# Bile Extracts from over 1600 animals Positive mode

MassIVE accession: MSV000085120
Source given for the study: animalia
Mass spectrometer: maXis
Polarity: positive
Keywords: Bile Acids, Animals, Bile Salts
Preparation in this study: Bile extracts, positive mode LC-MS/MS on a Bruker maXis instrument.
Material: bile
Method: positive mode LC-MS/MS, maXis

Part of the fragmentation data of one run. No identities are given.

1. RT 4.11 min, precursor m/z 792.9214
462.2665[999]
480.2748[336]
463.2683[314]
538.2788[249]
498.2874[204]
337.2497[198]
500.2141[134]
464.2626[102]
481.2820[93]
516.2949[82]
539.2860[77]
319.2484[69]
499.2943[66]
554.2426[62]

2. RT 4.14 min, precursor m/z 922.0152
922.0181[999]
462.2695[110]
337.2523[29]
463.2684[28]
677.9675[25]
789.9919[24]
500.2205[22]
498.2837[22]
480.2827[22]
500.2042[18]
481.2791[16]
789.9437[11]
538.2719[11]
516.3116[10]

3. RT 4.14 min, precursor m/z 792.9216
462.2654[999]
480.2769[303]
538.2800[264]
463.2687[257]
337.2495[226]
498.2879[185]
481.2805[124]
500.2119[124]
516.2960[68]
464.2693[66]
539.2799[64]
554.2437[63]
319.2368[57]
499.2877[52]

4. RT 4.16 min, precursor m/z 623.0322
540.0057[999]
623.0313[944]
477.9902[390]
558.0180[359]
393.9705[232]
475.9930[227]
455.9868[210]
415.9724[155]
413.9757[147]
541.0103[123]
331.9532[116]
457.9810[80]
351.9613[80]
289.9418[67]

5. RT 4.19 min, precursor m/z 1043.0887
462.2662[999]
480.2773[958]
498.2867[810]
464.2794[748]
516.2988[544]
482.2866[361]
463.2713[298]
481.2766[282]
465.2836[257]
499.2930[236]
500.2973[212]
517.3032[180]
538.2820[180]
337.2551[97]

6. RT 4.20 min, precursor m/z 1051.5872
464.2822[999]
482.2875[428]
465.2857[343]
462.2644[307]
480.2772[286]
498.2877[213]
500.3013[172]
483.2964[154]
466.2886[151]
516.2925[138]
501.3096[90]
463.2693[82]
484.2930[78]
481.2866[66]

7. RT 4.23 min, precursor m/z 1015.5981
462.2666[999]
464.2801[944]
480.2762[405]
463.2679[304]
465.2846[262]
498.2861[238]
482.2896[191]
337.2505[149]
522.2869[117]
481.2793[107]
516.2966[88]
466.2828[88]
499.2933[75]
500.3001[59]

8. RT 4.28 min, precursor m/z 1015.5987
464.2805[999]
462.2661[752]
480.2763[343]
465.2831[296]
463.2701[233]
498.2859[199]
482.2894[169]
522.2858[148]
466.2829[115]
481.2801[102]
337.2525[90]
516.2982[72]
523.2900[64]
499.2888[53]

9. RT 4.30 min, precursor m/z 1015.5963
464.2812[999]
462.2653[636]
465.2838[306]
480.2747[253]
482.2934[186]
463.2699[173]
498.2870[164]
522.2852[163]
466.2857[121]
337.2517[98]
481.2765[66]
523.2900[64]
500.3004[57]
516.2968[51]

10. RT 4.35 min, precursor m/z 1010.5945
464.2812[999]
482.2914[421]
522.2847[413]
465.2837[311]
500.3019[158]
483.2960[117]
498.2859[114]
523.2892[110]
462.2654[108]
480.2790[97]
466.2831[94]
999.6054[77]
516.2951[65]
501.3045[51]

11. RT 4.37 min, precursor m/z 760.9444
464.2818[999]
522.2839[462]
465.2832[314]
504.2749[211]
486.2634[204]
523.2901[135]
462.2689[119]
482.2910[115]
466.2844[103]
487.2686[59]
505.2805[59]
339.2668[43]
524.2986[42]
463.2711[41]

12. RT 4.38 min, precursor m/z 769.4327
464.2809[999]
465.2842[321]
466.2799[93]
482.2897[90]
522.2836[87]
339.2690[56]
502.2246[50]
504.2730[44]
201.1607[34]
523.2979[33]
483.3006[31]

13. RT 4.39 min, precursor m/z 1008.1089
464.2803[999]
522.2853[595]
482.2922[407]
465.2844[319]
500.3036[193]
466.2828[165]
523.2862[139]
483.2966[125]
467.2811[99]
462.2643[90]
480.2773[88]
999.6042[82]
498.2893[78]
484.2924[60]

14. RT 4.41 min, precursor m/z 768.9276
464.2816[999]
465.2867[276]
466.2811[107]
482.2999[83]
522.2852[78]
502.2314[54]
486.2659[32]
483.2972[30]

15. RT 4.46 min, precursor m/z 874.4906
375.1905[999]
315.1339[636]
297.1208[338]
376.1918[212]
303.1331[177]
464.2810[128]
316.1324[112]
285.1207[103]
357.1795[98]
298.1281[67]
299.1385[60]
465.2880[55]
255.1142[45]
377.1954[43]

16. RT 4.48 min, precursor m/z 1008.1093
464.2823[999]
522.2841[621]
482.2928[461]
465.2841[317]
500.3034[222]
523.2876[151]
466.2832[139]
483.2974[126]
999.6051[103]
467.2849[79]
504.2756[76]
462.2673[76]
480.2720[69]
498.2841[59]

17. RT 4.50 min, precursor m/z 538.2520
538.2498[999]
520.2324[180]
440.3355[109]
502.2039[74]
324.2886[68]
502.2293[65]
458.3461[54]
521.2398[43]
441.3388[43]
503.2325[34]
522.2410[32]
458.2829[24]
413.2704[22]
144.0887[18]

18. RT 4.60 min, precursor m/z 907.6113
464.2787[999]
354.2801[558]
372.2901[405]
465.2889[384]
466.2773[184]
408.3106[155]
390.3014[139]
355.2859[137]
464.2217[136]
483.2917[101]
500.3052[94]
337.2504[85]
482.2959[72]
373.3158[69]

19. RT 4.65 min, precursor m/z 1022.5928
464.2818[999]
522.2859[871]
465.2831[378]
523.2920[303]
504.2764[296]
482.2940[171]
486.2650[147]
466.2809[133]
500.3016[109]
505.2802[84]
524.2807[79]
397.2709[68]
544.2722[64]
501.3073[60]

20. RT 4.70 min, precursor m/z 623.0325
623.0325[999]
540.0060[910]
477.9888[354]
558.0162[312]
393.9701[192]
475.9933[186]
455.9881[158]
413.9779[133]
415.9722[115]
541.0096[103]
331.9519[94]
351.9594[71]
457.9856[59]
289.9432[57]

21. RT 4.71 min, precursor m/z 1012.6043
464.2814[999]
465.2849[330]
522.2851[325]
500.3039[236]
482.2924[225]
462.2646[218]
523.2894[118]
466.2833[92]
480.2773[85]
504.2756[84]
483.2929[61]
501.3063[57]
463.2701[54]
498.2915[46]

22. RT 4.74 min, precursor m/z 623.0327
540.0054[999]
623.0322[978]
477.9875[350]
558.0153[310]
475.9921[237]
393.9703[225]
455.9868[177]
415.9693[139]
413.9765[137]
541.0099[119]
331.9517[101]
289.9412[80]
351.9568[77]
457.9850[60]

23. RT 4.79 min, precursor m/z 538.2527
538.2487[999]
520.2397[282]
502.2261[140]
148.0014[65]
399.3290[56]
521.2580[41]
522.2441[40]
503.2401[40]
413.2702[33]
401.3255[29]
184.0746[29]
464.2694[28]
400.3103[25]
518.1931[24]

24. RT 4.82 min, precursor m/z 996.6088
464.2819[999]
285.2560[339]
465.2851[276]
482.2916[146]
286.2610[88]
500.3050[83]
466.2859[75]
339.2690[45]
483.2996[33]

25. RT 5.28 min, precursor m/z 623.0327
540.0048[999]
623.0322[841]
477.9874[380]
558.0162[322]
393.9683[219]
413.9752[188]
475.9918[179]
455.9924[177]
415.9711[146]
541.0092[125]
331.9543[112]
351.9564[94]
289.9450[84]
290.9279[60]

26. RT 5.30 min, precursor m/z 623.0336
540.0050[999]
623.0325[979]
477.9860[416]
558.0213[294]
475.9922[238]
393.9706[189]
415.9697[168]
455.9869[164]
413.9763[147]
541.0063[127]
331.9541[113]
351.9598[112]
289.9418[79]
287.9485[67]

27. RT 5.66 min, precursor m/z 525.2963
525.2943[999]
184.0730[878]
185.0757[347]
148.0016[323]
186.0792[268]
487.2683[210]
395.2347[180]
301.1173[162]
486.2670[154]
125.0024[87]
378.2049[81]
149.9973[79]
171.0450[70]
175.1501[65]

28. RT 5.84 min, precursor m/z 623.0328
540.0068[999]
623.0322[840]
477.9875[346]
558.0141[329]
475.9941[200]
455.9875[189]
393.9660[179]
413.9757[149]
415.9712[118]
331.9502[103]
541.0092[101]
351.9551[75]
457.9881[64]
353.9559[57]

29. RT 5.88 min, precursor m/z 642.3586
339.2874[999]
188.0907[460]
340.2909[256]
558.3098[138]
122.0603[124]
540.3107[118]
206.1010[113]
294.0727[101]
184.0741[95]
170.0760[92]
152.0663[65]
220.0316[64]
140.0684[60]
559.3260[60]

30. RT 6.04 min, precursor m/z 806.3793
485.2647[999]
544.3325[979]
339.2860[686]
184.0722[536]
104.1059[332]
545.3406[319]
486.2699[231]
340.2949[199]
522.3649[161]
480.2775[153]
146.9816[137]
486.2285[137]
523.3516[106]
327.0771[102]

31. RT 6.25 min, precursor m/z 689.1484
363.0730[999]
349.0556[762]
364.0777[244]
184.0705[196]
341.0935[189]
365.1328[144]
350.0649[120]
342.0977[104]
328.0777[102]
327.0710[84]
349.2299[79]
343.0978[72]
404.0971[54]
363.0004[46]

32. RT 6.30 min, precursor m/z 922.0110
922.0088[999]
184.0727[150]
301.1430[70]
465.3012[63]
504.2946[49]
808.5865[44]
227.9238[41]
247.1228[37]
811.5823[37]
135.0000[37]
361.9963[37]
546.3213[37]
441.1509[35]
518.3322[35]

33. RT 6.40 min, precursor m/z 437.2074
297.0621[999]
315.0776[516]
353.1258[395]
241.0028[354]
409.1905[309]
271.0840[259]
195.0089[216]
427.0674[205]
283.0804[163]
371.0038[159]
259.0112[147]
298.0739[116]
149.0264[112]
279.0567[110]

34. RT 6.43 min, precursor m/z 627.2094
301.1391[999]
302.1425[144]
349.0563[120]
184.0757[58]
301.0507[34]
624.0201[33]

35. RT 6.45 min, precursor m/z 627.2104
301.1392[999]
302.1431[183]
349.0613[141]
301.0663[39]
184.0706[36]
328.0779[34]
624.0435[34]

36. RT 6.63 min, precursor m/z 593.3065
315.1561[999]
301.1385[565]
316.1598[200]
302.1400[124]
164.9139[38]
245.0719[37]
184.0749[33]

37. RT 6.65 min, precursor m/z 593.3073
315.1546[999]
301.1399[514]
316.1588[144]
302.1299[77]
245.0817[72]
315.0971[60]
184.0750[56]
301.0918[42]
317.1609[39]
317.1155[38]

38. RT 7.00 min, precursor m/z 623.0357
540.0031[999]
623.0339[933]
477.9886[338]
558.0136[292]
475.9948[277]
393.9684[221]
455.9868[216]
541.0068[185]
413.9799[143]
331.9547[141]
301.1383[141]
415.9741[117]
327.0786[110]
351.9613[104]

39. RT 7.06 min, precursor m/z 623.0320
623.0300[999]
540.0042[978]
477.9893[441]
558.0148[369]
475.9976[270]
393.9717[225]
455.9820[159]
541.0065[139]
415.9668[129]
184.0729[124]
413.9797[123]
327.0737[89]
331.9558[85]
269.9360[80]

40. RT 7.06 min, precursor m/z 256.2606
256.2589[999]
102.0920[172]
157.0790[77]
143.0870[52]
187.1061[50]
115.0740[50]
203.0641[42]

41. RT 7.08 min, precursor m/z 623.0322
540.0075[999]
623.0327[881]
477.9903[379]
558.0164[346]
475.9923[310]
455.9875[260]
393.9708[235]
415.9743[165]
413.9770[157]
331.9532[152]
541.0039[103]
327.0792[95]
395.9717[92]
351.9613[91]

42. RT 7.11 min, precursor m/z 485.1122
485.1111[999]
227.0424[251]
225.0462[220]
301.0520[203]
184.0728[196]
226.0424[190]
302.0616[145]
299.0601[142]
223.0616[123]
300.0688[115]
224.0599[114]
357.0641[88]
375.1585[86]
228.0353[72]

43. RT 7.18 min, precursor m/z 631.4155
301.1390[999]
302.1391[135]
184.0758[99]
353.2634[39]
264.2709[38]
509.2780[30]

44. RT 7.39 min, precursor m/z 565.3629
565.3654[999]
184.0728[112]
435.3052[64]
301.1120[54]
563.3641[50]
547.3453[39]
314.9995[17]
142.9392[16]
547.3039[15]
436.2743[14]
131.0864[12]
170.1219[12]
477.2222[12]
491.2695[12]

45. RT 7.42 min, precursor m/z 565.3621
565.3599[999]
184.0754[350]
435.3072[117]
547.3731[116]
563.3348[111]
355.1614[85]
153.0448[68]
269.1856[63]
331.1400[62]
435.2719[61]
135.0024[58]
216.9670[56]
219.1739[52]
353.2621[52]

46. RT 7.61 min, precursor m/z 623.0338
540.0070[999]
623.0294[849]
477.9877[346]
558.0118[263]
393.9728[236]
413.9781[154]
475.9898[120]
289.9429[117]
455.9832[114]
331.9549[112]
415.9695[102]
541.0172[98]
353.9525[72]
457.9820[68]

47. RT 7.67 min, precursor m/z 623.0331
623.0297[999]
540.0046[931]
477.9859[468]
558.0180[413]
393.9649[294]
413.9807[280]
475.9930[225]
455.9884[214]
415.9740[171]
541.0049[140]
351.9611[120]
331.9570[107]
457.9835[103]
289.9386[97]

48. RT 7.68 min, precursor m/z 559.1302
559.1294[999]
301.0580[116]
225.0443[107]
357.0640[107]
223.0611[98]
227.0419[98]
299.0581[63]
300.0577[63]
287.0034[62]
226.0475[61]
224.0611[48]
358.0651[44]
356.0691[37]
302.0576[36]

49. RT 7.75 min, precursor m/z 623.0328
623.0333[999]
540.0045[954]
477.9842[488]
475.9934[275]
455.9882[267]
393.9646[264]
558.0175[264]
413.9769[195]
331.9492[144]
415.9714[121]
289.9451[112]
541.0068[103]
351.9594[98]
478.9813[88]

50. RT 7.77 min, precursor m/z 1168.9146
810.5988[999]
811.6003[488]
751.5233[271]
752.5259[159]
812.6074[134]
184.0737[130]
146.9826[109]
627.5327[99]
808.5823[80]
809.5867[64]
628.5406[50]
785.5855[45]
784.5797[41]
751.4460[38]

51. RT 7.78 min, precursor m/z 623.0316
540.0067[999]
623.0328[863]
477.9919[352]
558.0146[268]
475.9926[251]
413.9763[237]
393.9678[227]
455.9863[194]
415.9762[137]
540.9973[107]
331.9486[107]
287.9504[97]
351.9634[81]
247.9279[76]

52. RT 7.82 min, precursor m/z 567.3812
567.3826[999]
184.0729[171]
549.3766[87]
465.3107[72]
447.2274[64]
437.2861[54]
437.3355[49]
206.0535[41]
463.3305[41]
438.3296[40]
143.0099[37]
215.1225[36]
269.1761[35]
550.3508[34]

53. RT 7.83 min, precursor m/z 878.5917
146.9812[999]
810.5872[811]
184.0719[733]
811.6040[529]
627.5112[348]
628.5262[288]
751.5139[277]
752.5174[212]
605.5447[199]
421.2267[137]
185.0698[128]
753.5242[108]
751.5670[103]
504.3324[100]

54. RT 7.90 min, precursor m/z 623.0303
540.0050[999]
623.0319[925]
558.0158[448]
477.9821[444]
475.9909[348]
393.9634[324]
415.9645[206]
455.9909[204]
351.9576[197]
413.9710[161]
331.9551[129]
391.9740[103]
457.9710[95]
269.9401[80]

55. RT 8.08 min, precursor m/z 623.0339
540.0051[999]
623.0297[842]
477.9903[485]
558.0220[363]
455.9875[278]
393.9730[233]
413.9714[223]
475.9952[154]
331.9552[150]
415.9696[121]
540.9961[116]
289.9460[111]
352.9334[90]
204.9729[88]

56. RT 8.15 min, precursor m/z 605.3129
563.2662[999]
605.3088[846]
564.2692[251]
504.2479[79]
565.2749[75]
564.1680[72]
505.2701[44]
184.0706[42]
490.1902[33]
421.2253[30]

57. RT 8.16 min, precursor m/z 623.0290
623.0313[999]
540.0048[931]
477.9872[397]
558.0187[325]
393.9751[271]
475.9893[231]
455.9822[214]
413.9765[179]
415.9550[173]
541.0044[169]
331.9525[153]
393.9463[148]
351.9537[126]
457.9601[100]

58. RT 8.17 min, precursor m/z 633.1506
633.1482[999]
357.0672[54]
223.0625[48]
225.0491[39]
358.0647[37]
264.2701[34]
299.0594[33]
300.0652[32]
356.0680[31]
224.0641[31]
301.0574[29]
287.0081[27]
361.0238[23]
360.0291[23]

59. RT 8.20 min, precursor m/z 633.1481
633.1511[999]
223.0665[93]
357.0696[81]
225.0468[74]
264.2711[59]
301.0581[57]
224.0648[49]
300.0642[40]
356.0680[39]
286.0136[34]
360.0291[32]
358.0721[31]
355.0632[30]
184.0671[30]

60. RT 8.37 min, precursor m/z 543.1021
543.0974[999]
265.2751[54]
256.2735[52]
225.0345[44]
264.2632[39]
311.3028[39]
224.0642[37]
227.0514[37]
225.0560[37]
284.2958[36]
184.0782[33]
540.4822[33]
135.0040[33]
250.2577[31]

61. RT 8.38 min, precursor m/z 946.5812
810.5962[999]
146.9821[782]
811.6025[585]
627.5207[380]
184.0708[375]
751.5229[333]
628.5529[244]
810.4997[227]
752.5256[218]
812.6116[150]
605.5463[141]
628.5189[139]
810.4207[132]
751.4218[105]

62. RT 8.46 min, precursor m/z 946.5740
810.6107[999]
146.9812[683]
751.5209[524]
811.5953[375]
627.5356[278]
184.0715[192]
752.5291[190]
628.5227[175]
326.0594[160]
810.4832[119]
605.5486[119]
606.5607[114]
606.5239[88]
750.5289[88]

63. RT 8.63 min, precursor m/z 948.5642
326.0576[999]
810.6073[781]
290.0365[468]
811.5954[460]
146.9795[453]
751.5220[374]
627.5348[296]
628.5311[268]
752.5366[227]
605.5396[205]
308.0541[194]
649.5042[180]
948.5595[171]
812.6015[161]

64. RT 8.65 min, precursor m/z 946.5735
810.6004[999]
326.0585[654]
627.5358[417]
811.6208[385]
751.5222[381]
290.0413[363]
146.9817[356]
942.5981[292]
752.5277[270]
184.0738[222]
628.5364[171]
812.6188[163]
206.0123[154]
605.5489[130]

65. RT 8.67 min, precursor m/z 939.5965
939.5952[999]
937.5767[72]
810.6155[63]
146.9809[60]
811.6033[50]
627.5276[31]
751.5209[27]
184.0739[26]
752.5189[23]
802.5041[22]
200.9579[20]
662.4166[17]
305.9724[16]
812.6121[16]

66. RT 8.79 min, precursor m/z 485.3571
485.3563[999]
421.2146[55]
134.9975[52]
168.9780[49]

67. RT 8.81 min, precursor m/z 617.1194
617.1173[999]
299.0610[113]
301.0571[95]
300.0633[85]
225.0443[85]
223.0580[82]
227.0410[55]
356.0686[50]
357.0640[45]
226.0406[32]
286.0134[29]
355.0656[27]
302.0683[26]
286.9931[24]

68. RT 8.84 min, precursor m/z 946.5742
810.5905[999]
326.0603[935]
146.9813[671]
811.6096[616]
751.5283[527]
290.0384[414]
627.5317[362]
752.5248[207]
421.2400[205]
206.0213[160]
605.5595[152]
628.5355[151]
812.5923[149]
625.5274[145]

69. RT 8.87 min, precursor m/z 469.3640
467.1018[999]
469.3678[221]
466.9961[44]
135.0069[41]
467.3079[38]
324.3069[37]
107.0800[34]
241.0957[33]
213.0170[31]

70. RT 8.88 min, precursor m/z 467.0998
467.0983[999]
169.0538[18]
464.3029[13]
362.0297[13]
296.2887[11]
167.0511[10]
227.0356[9]
157.0778[9]
250.2455[9]
368.2609[9]
127.0470[9]
270.9485[9]
465.2769[9]
361.0263[9]

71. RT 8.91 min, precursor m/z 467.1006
467.0996[999]
135.0051[67]
465.2500[34]
197.9496[30]
241.0958[29]

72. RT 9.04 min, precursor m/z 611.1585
611.1612[999]
283.2597[798]
284.2681[203]
200.9522[145]
608.5054[83]
609.5079[80]
284.2284[77]
609.4632[76]
255.2301[69]
311.2980[69]
223.0583[68]
609.3351[65]
264.2575[64]
544.2514[58]

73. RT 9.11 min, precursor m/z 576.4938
576.4932[999]
301.1417[65]
135.0050[34]
574.4893[28]
141.0145[27]
573.5059[27]
238.2610[27]
362.1086[24]
175.9985[23]

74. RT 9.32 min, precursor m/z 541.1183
541.1182[999]
301.0602[17]
299.0599[10]
167.0538[9]
300.0594[8]
302.0590[6]

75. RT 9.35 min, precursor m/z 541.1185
541.1183[999]
264.2677[39]
301.0582[14]
299.0622[11]
167.0548[9]
265.2684[8]
300.0603[8]
302.0603[6]
282.2770[5]

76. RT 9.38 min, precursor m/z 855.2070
855.2048[999]
355.0632[59]
299.0612[54]
184.0723[49]
357.0746[42]
300.0626[37]
356.0719[36]
359.0244[33]
146.9785[29]
360.0321[25]
374.0847[23]
301.0562[22]
599.4966[22]
285.0046[21]

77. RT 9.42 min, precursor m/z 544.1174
542.1165[999]
541.1191[959]
544.1178[486]
265.2682[196]
266.2711[108]
264.2588[74]
282.2764[40]
540.9438[33]
283.2884[32]
540.9949[31]
541.9839[30]

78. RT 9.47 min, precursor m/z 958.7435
421.2289[999]
422.2356[152]
321.1403[106]

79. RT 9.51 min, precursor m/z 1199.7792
1199.7731[999]
1197.7485[80]
729.3159[24]
802.5333[22]
219.1696[20]
619.2941[18]
564.2324[15]
785.2847[14]
828.5351[13]
675.3446[13]
731.4099[13]
752.4707[12]
563.1854[12]

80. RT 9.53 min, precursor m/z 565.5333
264.2676[999]
262.2501[837]
265.2696[283]
263.2542[178]
282.2751[155]
252.2653[126]
250.2536[116]
280.2585[86]
263.2230[55]
283.2842[51]
563.5043[36]
563.3760[30]

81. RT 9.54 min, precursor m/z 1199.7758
1199.7751[999]
802.5381[156]
804.5402[94]
1197.7688[90]
802.4641[69]
743.4754[61]
778.5358[57]
810.5935[57]
219.1673[56]
226.9566[51]
803.5557[47]
725.5646[47]
563.2440[46]
1197.5809[46]

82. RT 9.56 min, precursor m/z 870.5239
146.9787[999]
802.5360[849]
619.4667[725]
743.4617[555]
264.0626[541]
620.4744[453]
803.5435[311]
802.4305[217]
744.4626[217]
619.3939[168]
803.4890[155]
804.5379[133]
597.4511[119]
804.4827[109]

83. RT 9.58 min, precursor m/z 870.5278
802.5338[999]
619.4716[878]
264.0571[645]
146.9811[601]
744.4653[578]
743.4672[550]
803.5321[471]
620.4472[268]
487.2241[205]
597.4760[179]
810.5993[156]
752.5200[126]
811.6138[119]
745.4687[104]

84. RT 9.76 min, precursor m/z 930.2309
930.2253[999]
326.0619[129]
290.0410[80]
802.5431[66]
743.4559[56]
792.4800[55]
206.0201[49]
357.0706[47]
627.5251[47]
421.2248[45]
619.4767[44]
223.0632[41]
355.0710[40]
356.0616[38]

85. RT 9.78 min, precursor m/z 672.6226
672.6227[999]
421.2411[67]
601.5330[58]
164.0285[43]
669.5523[41]
464.3868[38]

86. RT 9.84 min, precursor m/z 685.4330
685.4330[999]

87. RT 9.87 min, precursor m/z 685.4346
685.4351[999]

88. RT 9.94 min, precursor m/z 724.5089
685.4360[999]
588.5327[425]
686.4396[321]
589.5355[177]
687.4438[41]
590.5410[38]

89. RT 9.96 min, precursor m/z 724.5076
685.4341[999]
588.5305[681]
686.4385[309]
589.5360[247]
687.4405[67]
590.5364[52]

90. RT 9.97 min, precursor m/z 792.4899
184.0720[999]
158.9625[887]
226.9516[696]
588.5300[398]
589.5323[192]
146.9822[168]
164.0089[144]
185.0738[125]
607.4678[118]
792.4997[105]
790.5430[80]
648.5050[78]
167.9793[71]
746.5007[60]

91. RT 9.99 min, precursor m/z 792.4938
184.0710[999]
158.9629[564]
226.9500[449]
588.5354[257]
164.0093[139]
589.5326[107]
185.0757[104]
146.9793[98]
607.4604[82]
792.5021[81]
790.5341[73]
647.5145[72]
648.5021[66]
608.4825[58]
